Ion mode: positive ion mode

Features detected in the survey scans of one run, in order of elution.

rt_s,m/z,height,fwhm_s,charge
294,824.624,2.1e1,4,-
294,798.163,3.6e1,5,-
294,769.212,3.1e1,4,-
294,414.067,2.4e1,6,-
294,341.129,1.8e1,3,-
295,596.178,5.2e1,10,-
295,625.176,5.1e1,5,-
295,708.092,2.2e1,4,-
295,624.280,2.1e1,4,-
296,463.127,4.6e1,3,-
296,851.259,3.9e1,4,-
296,607.171,2.3e1,4,-
297,515.161,8.1e1,4,-
297,141.962,4.0e1,6,-
297,433.083,3.4e1,3,-
297,516.152,2.1e1,3,-
297,579.175,5.1e1,5,-
297,130.966,4.8e1,5,-
297,111.986,2.1e1,3,-
297,580.169,1.9e1,4,-
298,567.170,7.4e1,4,-
298,581.163,4.3e1,5,-
298,273.166,1.9e1,4,-
298,110.020,1.7e1,20,-
299,182.191,6.0e1,4,-
299,115.964,2.0e1,11,-
299,145.935,1.8e1,9,-
299,355.116,8.0e1,5,-
299,128.952,5.2e1,16,-
299,495.138,4.9e1,4,-
300,700.199,5.4e1,3,-
300,991.282,1.8e1,4,-
301,510.237,8.0e1,2,-
301,515.190,6.8e1,4,-
302,638.195,4.4e1,4,-
302,547.128,2.2e1,6,-
303,641.839,2.3e1,4,-
304,331.086,4.9e1,5,-
304,141.960,4.0e1,13,-
304,111.983,1.7e1,8,-
305,348.084,4.5e1,3,-
306,531.115,3.0e1,3,-
307,442.235,6.0e1,3,-
307,552.264,4.4e1,4,-
308,787.207,6.4e1,6,-
308,130.967,5.9e1,13,-
310,128.953,5.7e1,31,-
310,393.203,5.2e1,4,-
310,186.958,3.9e1,5,-
310,595.278,3.0e1,5,-
311,800.190,3.1e1,5,-
311,169.980,1.8e1,9,-
313,503.190,6.6e1,3,-
313,113.964,5.9e1,24,-
313,509.129,2.1e1,6,-
313,110.016,1.7e1,6,-
314,393.190,4.8e1,3,-
314,191.144,3.1e1,4,-
314,743.246,2.5e1,4,-
314,123.046,2.1e1,3,-
314,786.711,1.8e1,3,-
315,263.966,3.7e1,4,-
315,463.118,2.3e1,4,-
315,353.091,6.2e1,5,1
315,105.032,2.9e1,4,-
316,891.185,7.9e1,3,1
316,862.184,4.7e1,3,-
316,875.208,3.7e1,4,-
316,877.174,3.3e1,4,-
316,112.017,1.9e1,3,-
317,1351.325,4.8e1,3,1
318,590.081,4.4e1,5,-
318,633.082,3.9e1,4,-
318,1009.229,3.0e1,5,-
318,1478.388,1.8e1,2,-
318,592.050,7.6e1,4,-
318,1530.318,6.3e1,3,1
318,1007.251,5.3e1,4,-
318,525.128,4.5e1,5,-
318,731.253,2.5e1,4,-
318,508.122,2.1e1,3,-
319,757.194,6.8e1,4,-
319,955.245,5.2e1,4,1
319,1241.411,3.6e1,3,-
319,515.116,2.3e1,5,-
319,984.259,1.8e1,6,-
320,465.138,3.2e1,5,-
320,215.187,2.6e1,4,-
320,861.178,2.1e1,4,-
321,402.259,2.7e1,4,-
321,845.211,8.0e1,3,-
322,133.103,7.7e1,4,-
322,209.154,4.2e1,3,-
322,763.382,3.5e1,2,-
322,993.266,3.1e1,3,-
322,195.137,6.0e1,4,-
324,130.965,5.4e1,10,-
324,111.984,2.1e1,9,-
325,757.201,2.2e1,3,-
325,479.126,2.2e1,5,-
